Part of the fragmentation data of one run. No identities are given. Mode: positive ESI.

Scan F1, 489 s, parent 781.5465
163.113,2079;195.012,2722;226.059,2673;226.950,2178;279.151,2327;292.196,2178;333.957,2476;335.775,3020;352.193,2278;371.155,2920;391.277,4951;392.281,4209;395.064,2426;413.266,10000;415.257,2920;418.940,2476;779.011,2524;781.539,3267

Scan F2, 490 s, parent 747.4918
117.093,2008;127.082,2008;187.074,3088;218.066,2278;223.096,5137;233.087,3167;251.090,2703;269.105,5601;300.159,2201;403.219,3167;575.352,2433;689.484,2817;709.377,5366;710.384,5869;744.527,2471;744.550,2085;745.532,4595;747.500,10000

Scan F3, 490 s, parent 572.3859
119.052,2144;175.111,2615;202.123,3201;203.123,1395;220.134,3479;221.142,1395;230.119,1924;248.131,7139;249.126,1395;266.139,2673;317.176,3025;348.145,2173;400.247,3464;460.269,4404;461.273,2231;512.374,2467;513.374,1674;572.394,10000

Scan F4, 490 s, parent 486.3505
129.987,1860;157.074,977;159.081,1047;207.215,1070;230.803,1232;244.094,1047;245.093,1024;262.105,3093;287.186,1000;344.984,1116;373.980,1024;374.234,8882;375.241,3999;400.120,1116;420.669,1047;460.262,1186;484.415,907;486.357,10000

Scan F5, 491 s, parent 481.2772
148.111,10000;154.911,7140;158.971,5715;166.124,6430;167.104,8213;176.107,6962;194.114,8928;195.131,8570;204.096,7498;222.108,6430;225.037,5357;226.940,6787;344.263,6251;389.792,5357;413.293,8570;427.288,7855;478.279,6430;479.360,7498

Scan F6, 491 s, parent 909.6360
129.986,3285;159.963,4013;184.888,3138;226.242,3358;226.949,10000;281.047,3285;282.289,3211;283.263,6498;296.958,3870;298.187,3211;311.295,5912;349.074,3502;354.906,3211;389.207,3724;454.915,4234;462.075,3502;575.548,3577;907.597,3358

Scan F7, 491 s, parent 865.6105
97.102,733;148.819,764;171.135,672;175.113,703;216.924,733;339.942,870;368.365,809;473.179,855;527.417,703;567.800,657;612.832,794;630.198,703;781.646,718;842.100,764;856.992,672;863.506,672;863.638,870;865.623,10000

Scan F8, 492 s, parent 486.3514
109.077,1247;120.901,1247;175.136,1196;235.052,1196;244.093,1323;244.159,1323;262.108,3079;263.724,1375;312.216,1119;319.150,1375;369.251,1094;374.233,9922;375.236,4326;421.305,1221;432.193,1119;442.310,1272;484.799,1171;486.353,10000

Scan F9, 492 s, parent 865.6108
143.018,1059;173.135,826;174.121,1024;195.103,754;209.104,736;252.160,808;255.938,826;283.092,736;325.820,790;354.272,862;524.819,844;547.696,754;669.952,754;674.875,862;676.293,754;831.867,754;861.567,754;865.620,10000

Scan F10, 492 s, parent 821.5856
107.969,595;226.946,836;260.887,810;320.995,658;358.134,506;371.158,557;418.923,481;420.799,506;460.262,544;466.289,721;477.143,506;477.322,506;481.531,494;486.358,898;656.319,506;714.807,709;762.571,671;821.593,10000

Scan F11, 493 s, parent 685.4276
158.965,4216;173.080,4607;190.933,4607;243.933,4607;270.991,5195;297.287,7061;311.861,4509;355.138,5000;357.144,4707;391.278,4509;429.318,5488;523.356,4707;617.372,4509;624.469,4509;635.429,4805;681.915,5293;683.417,10000;685.436,8921

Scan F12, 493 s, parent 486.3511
129.985,2307;134.984,1948;142.164,2615;167.069,2666;184.896,2153;203.118,2153;216.927,1794;238.162,3025;245.127,2666;262.102,2051;263.113,2717;315.240,3076;358.714,2512;374.193,1948;374.231,9385;483.372,1897;484.799,2256;486.358,10000

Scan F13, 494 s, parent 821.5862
135.002,638;147.992,664;243.941,547;329.234,625;332.141,612;371.181,716;398.254,547;408.402,703;415.289,573;486.347,560;496.996,586;509.139,651;556.455,599;817.544,599;817.600,599;819.223,547;819.560,547;821.597,10000

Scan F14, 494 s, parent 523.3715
96.920,7093;130.156,7822;165.091,8184;173.090,7276;184.886,9454;186.132,9821;190.986,8730;216.924,7093;221.086,6547;243.115,7455;249.122,6547;252.880,7822;284.044,7093;382.778,7093;456.193,10000;481.291,8367;512.314,8001;521.305,8184

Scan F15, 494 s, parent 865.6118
114.893,1686;172.110,1724;216.930,1686;235.092,1877;252.878,1801;255.992,1571;320.852,1763;333.942,1686;410.077,1532;447.713,1494;450.142,1494;456.835,1648;463.105,1532;516.336,1571;537.248,1609;558.316,1609;567.894,1648;865.620,10000

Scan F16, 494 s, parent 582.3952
117.011,828;135.002,951;226.960,775;243.130,722;282.272,687;283.273,951;286.168,862;323.145,687;369.959,916;434.285,862;441.297,687;467.258,722;496.344,810;579.373,739;580.325,810;580.398,933;580.644,722;582.402,10000

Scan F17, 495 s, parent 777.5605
179.123,478;225.228,520;243.941,1008;259.918,499;281.955,499;284.903,478;350.931,531;389.953,563;442.260,552;448.928,467;502.309,552;569.385,1040;587.488,478;663.419,711;688.491,499;693.990,584;775.519,648;777.569,10000

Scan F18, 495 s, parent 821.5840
158.958,9438;167.916,7927;196.089,7927;197.233,10000;226.950,8115;249.147,8115;340.378,8870;346.797,8302;362.932,9625;413.276,7740;466.870,8302;475.966,8302;573.081,8115;609.363,9625;714.579,8870;737.747,8115;747.837,7740;817.937,8495

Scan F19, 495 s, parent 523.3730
112.988,3333;122.101,3650;133.081,3096;158.960,2698;184.896,3254;204.887,4126;250.941,3015;264.277,3174;298.349,4443;299.270,2778;315.082,3572;333.183,2856;385.161,3889;396.259,3491;476.283,3254;484.348,3491;521.341,2856;523.379,10000

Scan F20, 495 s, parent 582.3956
139.078,2932;158.966,2134;161.118,2000;169.081,2178;184.885,2089;226.954,2045;237.037,2267;238.049,1956;282.284,2267;282.296,2932;329.242,1956;349.185,1912;395.217,1956;413.268,2000;497.339,2356;537.299,1912;580.687,1956;582.401,10000

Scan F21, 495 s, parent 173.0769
134.102,2847;145.075,10000;146.083,3154;156.078,3462;157.092,3691;158.086,2769;160.024,4231;160.101,4385

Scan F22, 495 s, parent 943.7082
135.983,5356;158.968,7260;184.885,6544;200.948,9640;253.141,5356;269.957,5592;345.050,5236;381.910,5712;402.264,5356;447.811,5712;604.925,5476;719.471,9048;720.485,10000;809.002,6188;811.024,5476;831.585,5592;832.597,9048;941.716,5476

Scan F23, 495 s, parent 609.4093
150.099,2590;158.101,2435;163.039,2695;245.118,2747;263.124,2747;282.279,4353;283.261,3315;311.327,2487;329.238,2747;344.326,2590;356.276,2435;388.857,2539;494.320,2849;606.422,2849;607.375,2539;607.410,3315;607.531,2487;609.412,10000

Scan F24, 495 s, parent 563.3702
122.099,3022;158.966,6692;162.914,3742;195.112,3526;209.116,4245;224.887,3166;226.952,5397;240.960,3022;244.177,3094;288.158,3454;293.944,3238;294.152,3742;328.224,4533;379.219,4533;407.249,3310;419.213,3382;560.505,3166;561.401,10000

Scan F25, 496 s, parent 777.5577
175.954,826;214.093,809;220.914,792;247.902,912;255.232,947;329.260,895;372.160,809;431.122,999;454.923,844;479.969,912;598.398,981;667.801,757;694.457,1188;718.489,740;774.562,878;775.382,809;775.548,981;777.568,10000

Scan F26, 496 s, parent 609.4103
130.095,1755;158.980,2100;162.993,1680;163.039,1870;184.889,3091;199.096,1794;217.123,2710;252.132,2100;276.167,1718;283.263,2405;322.164,1870;323.174,2405;510.861,1947;577.377,2023;577.899,2137;606.439,3779;607.414,4695;609.418,10000

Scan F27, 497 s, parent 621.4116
124.006,4613;146.045,4529;157.943,3504;173.801,5040;181.110,3333;226.885,3761;265.051,4015;269.235,3247;309.328,3674;311.294,5297;407.490,3504;524.878,3931;545.356,4015;578.320,3931;601.586,3333;618.630,4700;619.374,3587;619.419,10000

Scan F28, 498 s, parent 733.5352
103.043,599;106.975,613;133.085,735;158.961,654;226.947,1090;251.235,558;259.927,654;346.256,804;352.902,558;399.200,654;401.207,558;438.238,640;511.369,572;559.427,681;714.078,613;730.481,776;731.558,586;733.543,10000

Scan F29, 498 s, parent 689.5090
135.037,6134;184.883,6002;226.955,8003;233.094,6402;244.177,6002;284.272,6002;287.017,5866;309.132,6002;313.078,6534;341.054,6002;368.192,7599;398.210,5866;529.219,6134;532.360,7067;619.436,6402;653.325,10000;686.419,6267;687.436,7871

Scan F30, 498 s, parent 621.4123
194.082,1833;214.973,1792;268.888,1875;284.292,2333;297.239,2042;311.316,3042;352.798,1708;428.431,1833;469.212,2375;488.312,1833;539.317,1958;585.386,1708;618.367,2000;618.411,3083;619.406,4834;619.445,6001;619.487,1917;621.419,10000

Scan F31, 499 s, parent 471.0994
116.055,5337;117.056,1342;118.047,1565;136.075,1470;146.167,1790;172.052,1342;172.114,10000;173.117,1438;174.108,1278;179.147,1693;184.886,1310;208.075,1373;257.127,1438;265.959,1373;268.029,1310;286.026,1310;318.809,1533;469.370,1438

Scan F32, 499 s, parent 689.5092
130.988,1161;181.083,744;184.889,835;197.972,762;254.123,726;277.216,908;290.881,889;387.743,817;471.344,781;537.405,889;630.247,798;653.329,1379;655.932,1035;686.425,1869;686.474,1361;686.938,744;687.469,1343;689.515,10000

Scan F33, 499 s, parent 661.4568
114.960,1104;184.882,1324;206.113,1611;223.138,2274;227.095,1236;252.873,1259;261.084,1148;269.152,1722;275.003,1346;335.199,1810;375.201,1501;377.197,1148;437.217,2428;550.337,1434;587.667,1324;659.465,2229;659.770,1148;661.465,10000

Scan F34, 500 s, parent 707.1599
152.031,4881;184.893,5000;194.784,6308;201.013,5477;216.924,5953;228.953,5477;233.882,6430;243.978,6308;276.166,5119;283.256,5477;301.879,5000;355.067,5715;361.014,6430;423.306,5000;621.489,5477;705.445,7855;705.488,10000;705.500,9640

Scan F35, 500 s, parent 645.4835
179.083,474;213.063,464;226.954,432;228.962,412;232.120,597;252.881,464;320.211,577;324.768,432;364.193,432;369.243,432;371.171,515;482.270,474;535.308,453;602.543,474;642.425,1082;642.902,556;643.465,752;645.492,10000

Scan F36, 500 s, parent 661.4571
128.948,2572;158.953,2822;179.068,4191;192.919,2490;197.084,3899;225.078,10000;226.077,2655;269.143,2115;349.237,2075;420.326,2115;437.208,4854;438.231,4937;549.344,8132;550.340,2199;551.342,5310;579.498,2033;658.406,2282;659.448,2903

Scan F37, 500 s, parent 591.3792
121.065,2317;167.069,1910;175.044,1951;184.891,2317;189.073,2439;211.060,3660;246.097,2073;281.295,2399;284.850,2277;340.929,1992;345.032,2073;351.166,2032;369.158,1910;475.172,1992;479.277,6787;531.371,1910;589.427,5649;591.385,10000

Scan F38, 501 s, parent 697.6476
125.106,2488;131.997,2289;145.968,2588;150.067,2289;185.901,2588;207.872,2637;266.999,2388;311.298,10000;312.285,2588;360.319,4329;361.331,5674;430.176,2339;451.161,2289;493.268,2537;633.760,2837;655.326,3633;694.315,2339;694.482,3083

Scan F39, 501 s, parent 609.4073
161.123,4783;226.951,4455;228.950,4564;229.227,5106;255.238,6630;273.243,6085;276.153,7932;277.179,5000;283.269,5323;308.835,5979;310.344,5323;438.293,6196;441.223,5106;477.504,5217;479.276,6302;497.294,5000;606.385,10000;606.433,7175

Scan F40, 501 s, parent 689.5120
177.078,1364;181.075,1237;216.918,1262;226.961,1768;279.131,1389;311.295,1212;321.262,1161;323.353,1237;465.250,1338;502.233,1212;528.166,1161;537.668,1389;591.218,1288;632.437,1212;686.431,1389;686.945,1490;687.086,1262;689.513,10000

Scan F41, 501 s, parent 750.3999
177.107,2085;180.227,1892;190.799,2008;251.095,5830;413.273,2781;415.200,1930;575.351,2394;583.265,2008;635.394,2008;693.359,2433;709.377,10000;710.385,6294;710.399,6138;711.382,6680;712.395,2896;747.501,5947;748.507,3474;748.547,3513

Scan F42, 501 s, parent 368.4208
113.976,2264;142.148,1650;164.933,1132;167.996,1840;185.787,236;190.176,472;199.971,2029;208.067,2029;272.142,1934;283.216,1556;283.276,1321;324.324,2406;325.184,1368;327.212,1698;368.426,10000

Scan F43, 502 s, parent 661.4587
133.065,621;153.093,576;197.086,847;219.149,598;236.917,576;252.876,801;287.145,688;361.225,576;394.731,576;437.213,1140;438.210,790;489.337,812;490.324,666;549.342,722;550.343,2167;551.333,745;601.456,824;661.467,10000

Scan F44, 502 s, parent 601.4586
122.925,635;126.900,665;233.191,709;291.183,620;307.256,768;311.284,753;366.239,739;372.167,679;376.252,605;389.198,650;412.224,739;561.868,679;568.388,694;598.405,1137;598.910,783;599.322,605;599.375,842;601.466,10000

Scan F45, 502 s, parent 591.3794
95.088,1926;129.988,1791;147.037,1621;150.070,1655;167.071,2703;184.885,2771;193.049,3345;196.069,2162;213.079,2196;229.157,1655;252.874,1824;369.159,2703;421.265,1757;479.255,3987;480.268,2668;481.283,3379;589.416,4695;591.386,10000

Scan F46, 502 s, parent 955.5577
127.032,1584;205.109,1660;214.909,1962;218.907,2000;226.950,4226;232.912,1962;284.275,2151;325.148,1698;476.135,2075;476.743,1660;537.394,2075;549.267,1774;579.124,1660;589.588,1774;632.427,2264;657.216,1660;896.651,1698;955.570,10000

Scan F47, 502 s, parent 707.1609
176.133,5853;180.949,5610;203.030,6466;216.912,6831;225.045,8660;265.971,5245;310.825,6708;320.856,5976;347.910,5245;367.314,6584;371.163,8052;587.121,5245;646.540,5121;661.459,5487;704.518,7074;705.468,9026;705.508,10000;707.157,8052

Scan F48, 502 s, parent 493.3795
168.097,2551;208.072,2690;242.845,2413;266.186,2551;269.144,4346;288.171,2896;335.147,2345;342.257,2620;355.821,2896;375.153,2551;381.265,10000;382.264,3242;425.294,2966;436.249,2413;451.309,2759;477.826,2413;490.297,3655;493.383,5034

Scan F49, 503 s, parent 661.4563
132.941,887;151.078,1201;158.965,982;179.069,2251;184.884,1350;197.080,996;207.069,818;225.080,2646;309.994,846;371.160,1010;377.196,928;437.211,2046;549.341,3547;550.343,1146;551.346,818;601.452,982;659.469,1214;661.465,10000

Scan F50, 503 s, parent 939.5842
135.009,2650;219.177,10000;220.184,4819;226.951,7889;256.205,2590;257.181,2710;283.264,2831;307.082,2590;331.177,3071;336.198,3192;486.708,2831;515.902,2771;563.246,2771;607.344,4277;654.974,2831;687.457,2771;831.597,3252;937.622,2650

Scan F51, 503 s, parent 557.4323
129.991,4418;147.119,5235;218.919,5815;245.108,5465;252.871,4650;269.960,5700;283.271,7560;304.767,4650;426.769,5465;490.073,6975;512.819,4650;513.357,4418;516.838,5235;554.279,4650;554.362,10000;554.865,6975;555.142,5235;555.555,4770

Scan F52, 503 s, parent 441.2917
98.103,7142;171.002,3394;193.868,4466;215.032,7860;223.091,5893;273.227,5539;289.247,5000;308.202,3571;315.113,4643;315.158,8397;371.172,7501;373.936,5000;389.206,10000;392.307,4823;399.224,6788;438.230,3930;439.230,5893;439.272,5893

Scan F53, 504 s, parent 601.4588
135.000,1443;158.962,1478;165.050,1890;203.070,1547;226.955,1478;227.131,1821;265.959,2681;291.227,1478;310.846,1443;467.235,1547;511.378,1547;577.961,1821;580.121,1719;598.389,2096;598.895,2234;599.414,1787;599.454,1615;601.467,10000

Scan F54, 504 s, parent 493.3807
136.117,3770;155.050,2952;184.890,10000;214.994,3115;270.137,3770;270.246,5244;271.250,6724;305.796,2622;354.745,3606;357.151,4343;357.242,3442;378.905,4263;381.263,4836;381.335,3196;382.272,3279;393.169,3442;408.109,2952;493.382,5327

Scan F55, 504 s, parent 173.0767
103.053,4270;118.066,5000;128.068,10000;129.066,3958;130.079,4062;144.083,5625;145.075,8438;156.075,3333;157.071,3438;157.090,5415;158.103,4895;159.094,4895;160.077,1666;160.101,4480;171.101,3958

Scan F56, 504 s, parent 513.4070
124.088,548;128.955,485;158.963,701;172.111,497;174.142,523;175.039,574;175.954,536;226.950,561;259.113,459;285.112,459;287.054,523;288.283,816;357.159,485;426.835,587;447.360,548;455.335,523;511.319,548;513.411,10000

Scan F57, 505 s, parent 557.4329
129.991,879;135.012,837;142.939,920;150.043,941;162.047,920;177.985,920;251.083,1067;275.195,941;287.189,983;312.293,858;513.365,1067;518.328,879;523.917,963;554.380,1799;554.420,1298;554.879,1862;555.415,1130;557.440,10000

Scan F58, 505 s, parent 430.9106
111.041,2954;135.003,2483;158.968,3020;159.976,2617;174.084,2416;181.955,3020;226.960,4429;265.963,2281;297.988,2954;304.913,3223;310.302,4026;311.297,10000;312.294,3826;313.297,2886;326.330,2617;365.231,2751;428.325,2147;429.318,7583

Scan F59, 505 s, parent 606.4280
129.987,2883;143.084,2883;145.929,2822;158.968,2883;200.960,3435;207.138,2822;216.139,3252;222.090,2944;276.156,5278;306.155,3130;310.311,3682;322.167,8589;323.169,3496;455.224,2822;603.364,2761;603.426,3987;603.443,2944;604.406,10000

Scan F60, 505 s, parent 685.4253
192.032,6374;226.953,6251;242.110,5624;243.935,5498;251.096,8746;281.157,5624;283.269,6374;286.208,6374;311.297,10000;312.297,5750;347.825,5999;358.940,5873;368.972,5624;403.334,5498;517.422,5999;523.857,5624;578.760,5750;588.951,5624

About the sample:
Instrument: maXis
Material: natural product library compound MLS001140855
Method: Bruker maXis qTOF, positive ESI, C18 reversed phase LC-MS/MS
Run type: standard
Data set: NIH Natural Products Library
